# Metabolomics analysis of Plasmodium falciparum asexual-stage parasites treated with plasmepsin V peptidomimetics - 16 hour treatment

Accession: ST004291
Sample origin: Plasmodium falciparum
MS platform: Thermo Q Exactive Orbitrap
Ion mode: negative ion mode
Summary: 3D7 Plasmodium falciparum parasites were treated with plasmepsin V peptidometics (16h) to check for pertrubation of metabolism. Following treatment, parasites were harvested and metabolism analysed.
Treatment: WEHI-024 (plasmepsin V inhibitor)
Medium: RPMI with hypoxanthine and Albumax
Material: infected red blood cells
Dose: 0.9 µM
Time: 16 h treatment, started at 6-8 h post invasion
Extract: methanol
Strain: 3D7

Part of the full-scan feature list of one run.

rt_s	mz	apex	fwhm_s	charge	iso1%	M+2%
1837	666.781	6.2e4	6	-	-	-
1838	758.764	7.1e4	8	-	-	-
1839	928.720	5.8e4	8	-	-	-
1840	732.427	6.1e4	8	-	-	-
1840	641.826	6.1e4	13	-	-	-
1840	686.782	5.6e4	26	-	-	-
1841	730.784	7.8e4	6	-	-	-
1842	489.303	6.9e4	10	-	-	-
1843	312.011	5.7e4	9	-	-	-
1844	516.332	5.5e4	12	-	-	-
1845	599.833	6.6e4	6	-	-	-
1846	188.906	7.0e4	8	-	-	-
1846	100.973	6.3e4	7	-	-	-
1846	188.968	6.3e4	8	-	-	-
1846	100.996	6.1e4	9	-	-	-
1846	560.817	5.6e4	7	-	-	-
1846	122.983	5.4e4	8	-	-	-
1846	939.705	5.5e4	11	-	-	-
1846	652.815	5.5e4	9	-	-	-
1848	100.979	5.5e4	9	-	-	-
1848	655.290	5.2e4	11	2	67	-
1848	826.731	8.2e4	183	-	-	-
1848	979.345	5.5e4	24	-	-	-
1849	772.748	5.8e4	8	-	-	-
1849	906.736	5.3e4	12	-	-	-
1857	895.370	9.4e4	11	-	-	-
1857	825.228	6.4e4	11	-	-	-
1858	114.936	1.9e5	37	-	-	-
1858	130.087	7.2e4	13	-	-	-
1858	146.980	6.7e4	7	-	-	-
1858	845.730	5.3e4	8	-	-	-
1859	739.262	7.8e4	22	-	-	-
1859	580.314	7.4e4	17	2	92	-
1859	842.765	5.7e4	11	-	-	-
1859	1071.978	5.3e4	13	-	-	-
1860	792.246	7.7e4	12	-	-	-
1860	1001.334	5.7e4	19	-	-	-
1861	919.701	9.9e4	4	-	-	-
1861	864.730	7.6e4	110	-	-	-
1862	972.684	5.6e4	28	-	-	-
1863	724.775	5.5e4	21	-	-	-
1865	758.781	9.6e4	29	-	-	-
1867	732.430	6.2e4	12	-	-	-
1867	188.907	5.9e4	12	-	-	-
1868	1142.620	7.7e4	8	-	-	-
1868	746.755	5.9e4	11	-	-	-
1870	504.860	7.0e4	5	-	-	-
1870	652.815	6.6e4	6	-	-	-
1870	100.979	5.9e4	20	-	-	-
1872	1037.656	5.9e4	5	-	-	-
1874	825.228	6.9e4	5	-	-	-
1875	992.692	5.9e4	10	-	-	-
1876	738.114	6.7e4	36	-	-	-
1876	1116.640	6.5e4	15	-	-	-
1876	754.752	5.7e4	11	-	-	-
1877	747.790	8.5e4	40	-	-	-
1877	599.833	8.0e4	14	-	-	-
1877	845.730	5.6e4	16	-	-	-
1878	96.970	6.6e4	29	-	-	-
1879	633.298	8.0e4	11	-	-	-
1880	144.111	5.6e4	9	-	-	-
1880	730.787	8.2e4	4	-	-	-
1880	966.014	7.7e4	9	-	-	-
1880	767.749	6.4e4	15	-	-	-
1880	853.757	5.5e4	16	-	-	-
1880	122.958	5.4e4	20	-	-	-
1881	702.794	6.6e4	6	-	-	-
1882	560.317	9.5e4	34	-	-	-
1882	101.989	8.8e4	67	-	-	-
1882	803.075	5.4e4	5	-	-	-
1885	800.773	7.5e4	25	-	-	-
1885	878.212	6.4e4	15	-	-	-
1886	944.024	7.9e4	5	-	-	-
1886	772.748	6.2e4	17	-	-	-
1886	789.785	5.3e4	4	-	-	-
1886	100.978	5.3e4	7	-	-	-
1889	614.802	6.9e4	16	-	-	-
1889	1056.651	6.6e4	11	-	-	-
1889	420.877	6.1e4	6	-	-	-
1889	984.176	6.0e4	20	-	-	-
1889	1120.632	5.4e4	15	-	-	-
1893	648.119	8.3e4	15	-	-	-
1893	141.982	5.9e4	8	-	-	-
1894	641.826	6.9e4	7	-	-	-
1896	979.345	7.1e4	13	-	-	-
1897	1001.337	8.1e4	4	-	-	-
1897	122.958	5.7e4	14	-	-	-
1899	746.755	6.8e4	12	-	-	-
1899	100.979	6.1e4	15	-	-	-
1899	381.203	6.1e4	12	-	-	-
1901	838.396	6.1e4	9	-	-	-
1901	768.084	5.7e4	6	-	-	-
1902	758.777	1.1e5	8	-	-	-
1902	1116.639	7.3e4	6	-	-	-
1902	652.817	7.2e4	16	-	-	-
1902	754.419	5.9e4	14	-	-	-
1902	188.906	5.6e4	8	-	-	-
1906	714.817	7.1e4	9	-	-	-
1908	188.911	6.1e4	14	-	-	-
1908	227.167	5.6e4	8	-	-	-
1909	599.833	8.1e4	14	-	-	-
1909	944.024	7.3e4	14	-	-	-
1909	100.974	5.4e4	15	-	-	-
1911	738.113	7.3e4	18	-	-	-
1911	122.977	5.6e4	6	-	-	-
1911	661.451	5.6e4	8	-	-	-
1912	739.762	6.0e4	36	-	-	-
1914	684.111	5.5e4	6	-	-	-
